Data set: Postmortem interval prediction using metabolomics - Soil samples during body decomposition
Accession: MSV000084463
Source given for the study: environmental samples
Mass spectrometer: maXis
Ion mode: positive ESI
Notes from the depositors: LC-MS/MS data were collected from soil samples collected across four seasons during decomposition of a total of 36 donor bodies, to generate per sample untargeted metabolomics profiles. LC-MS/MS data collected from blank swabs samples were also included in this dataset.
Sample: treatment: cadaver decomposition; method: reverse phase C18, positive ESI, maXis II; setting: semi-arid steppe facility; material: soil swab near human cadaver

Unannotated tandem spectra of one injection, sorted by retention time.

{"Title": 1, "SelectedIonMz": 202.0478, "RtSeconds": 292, "ms2": {"89.019": 12, "145.103": 20, "185.139": 13, "202.046": 100}}

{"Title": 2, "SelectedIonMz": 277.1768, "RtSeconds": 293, "ms2": {"83.076": 3, "85.100": 4, "91.043": 4, "95.084": 2, "97.098": 4, "107.085": 3, "121.067": 4, "136.841": 1, "165.129": 1, "177.069": 4, "179.107": 2, "181.107": 1, "187.146": 3, "189.159": 3, "192.087": 3, "202.053": 3, "204.188": 2, "209.037": 2, "215.084": 1, "221.158": 3, "231.091": 3, "235.139": 2, "240.201": 8, "241.134": 3, "243.210": 5, "251.245": 1, "255.131": 2, "261.106": 3, "261.152": 3, "261.187": 4, "261.224": 5, "277.177": 100}}

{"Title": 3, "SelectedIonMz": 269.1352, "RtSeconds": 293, "ms2": {"97.096": 10, "105.089": 4, "143.098": 2, "159.117": 2, "183.106": 9, "191.184": 6, "201.090": 8, "205.146": 8, "210.157": 10, "212.205": 5, "213.192": 5, "222.156": 7, "232.114": 9, "233.190": 6, "239.096": 4, "247.053": 6, "251.200": 21, "253.174": 5, "267.155": 15, "269.131": 100}}

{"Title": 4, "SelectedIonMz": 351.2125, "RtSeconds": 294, "ms2": {"107.051": 11, "125.095": 7, "141.078": 8, "151.096": 12, "177.115": 5, "182.119": 9, "183.093": 6, "185.070": 8, "193.085": 5, "199.141": 7, "203.031": 6, "209.044": 6, "213.111": 5, "235.164": 6, "236.055": 8, "245.027": 5, "276.204": 5, "279.195": 4, "280.237": 7, "283.115": 3, "293.161": 2, "299.232": 2, "317.088": 6, "331.108": 8, "333.286": 8, "335.129": 6, "335.193": 10, "349.194": 42, "351.211": 100}}

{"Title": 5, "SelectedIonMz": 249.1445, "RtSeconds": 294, "ms2": {"145.082": 13, "175.109": 19, "190.171": 14, "191.090": 10, "191.109": 18, "197.082": 12, "206.070": 16, "223.042": 6, "231.170": 10, "249.146": 100}}

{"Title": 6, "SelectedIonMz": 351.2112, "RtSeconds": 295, "ms2": {"81.070": 6, "107.083": 7, "145.107": 10, "189.093": 10, "195.096": 7, "217.103": 18, "220.154": 11, "249.144": 8, "251.111": 16, "251.894": 4, "257.061": 3, "279.119": 6, "279.241": 12, "293.039": 3, "333.314": 6, "334.290": 7, "335.168": 8, "335.199": 6, "342.024": 2, "349.142": 15, "349.190": 21, "349.684": 6, "351.209": 100}}

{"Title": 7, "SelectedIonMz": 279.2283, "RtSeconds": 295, "ms2": {"107.055": 27, "109.091": 42, "111.122": 39, "123.125": 49, "125.128": 68, "127.114": 90, "135.087": 48, "149.093": 39, "151.138": 41, "161.135": 28, "164.119": 44, "165.117": 29, "165.165": 31, "167.101": 33, "169.086": 55, "177.127": 39, "179.084": 28, "193.143": 30, "205.076": 25, "214.149": 28, "219.213": 43, "233.134": 32, "233.205": 36, "233.231": 96, "237.104": 58, "237.144": 23, "261.147": 30, "261.211": 67, "263.200": 39, "263.235": 30, "264.009": 17, "277.177": 100}}

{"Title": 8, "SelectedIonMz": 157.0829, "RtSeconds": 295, "ms2": {"97.102": 22, "157.084": 100}}

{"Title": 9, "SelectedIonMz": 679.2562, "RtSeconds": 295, "ms2": {"135.082": 2, "220.163": 2, "239.165": 2, "243.107": 3, "278.096": 2, "278.208": 2, "301.136": 2, "301.182": 2, "333.154": 2, "335.094": 2, "335.228": 2, "336.781": 2, "337.106": 55, "337.239": 2, "338.112": 8, "339.209": 2, "340.037": 2, "340.314": 2, "346.138": 3, "363.192": 2, "364.949": 2, "365.028": 2, "365.134": 100, "365.189": 2, "366.142": 16, "367.138": 4, "367.166": 2, "368.139": 2, "399.226": 2, "445.152": 2, "453.189": 2, "493.163": 3, "531.252": 2, "561.017": 2, "563.273": 2, "676.258": 2}}

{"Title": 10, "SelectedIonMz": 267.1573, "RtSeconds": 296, "ms2": {"95.085": 8, "109.069": 9, "160.092": 10, "160.116": 7, "168.102": 9, "170.021": 8, "175.135": 5, "247.135": 8, "249.066": 5, "249.140": 9, "250.062": 7, "250.185": 7, "251.157": 7, "251.197": 14, "265.139": 5, "265.217": 6, "265.243": 7, "267.154": 100}}

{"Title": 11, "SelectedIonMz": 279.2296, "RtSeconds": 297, "ms2": {"95.089": 75, "101.070": 56, "105.032": 40, "105.079": 100, "109.102": 85, "121.101": 78, "123.092": 74, "127.112": 68, "149.138": 89, "165.099": 57, "217.110": 54, "220.082": 96, "223.206": 47, "233.122": 81, "234.242": 67, "239.111": 74, "249.145": 50, "277.204": 40}}

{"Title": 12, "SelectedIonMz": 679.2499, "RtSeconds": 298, "ms2": {"121.043": 1, "195.080": 1, "241.184": 2, "243.098": 2, "259.165": 1, "275.168": 1, "305.204": 1, "319.077": 1, "319.217": 2, "335.195": 1, "336.794": 1, "337.025": 2, "337.103": 50, "337.229": 1, "338.105": 12, "339.103": 1, "363.184": 2, "365.052": 4, "365.135": 100, "365.215": 1, "365.239": 1, "366.131": 21, "367.148": 3, "413.987": 1, "423.202": 1, "479.318": 1, "489.236": 1, "519.188": 2, "562.369": 1, "633.301": 1, "644.110": 1, "676.161": 1, "676.247": 3, "676.382": 1, "677.259": 3, "677.353": 3}}
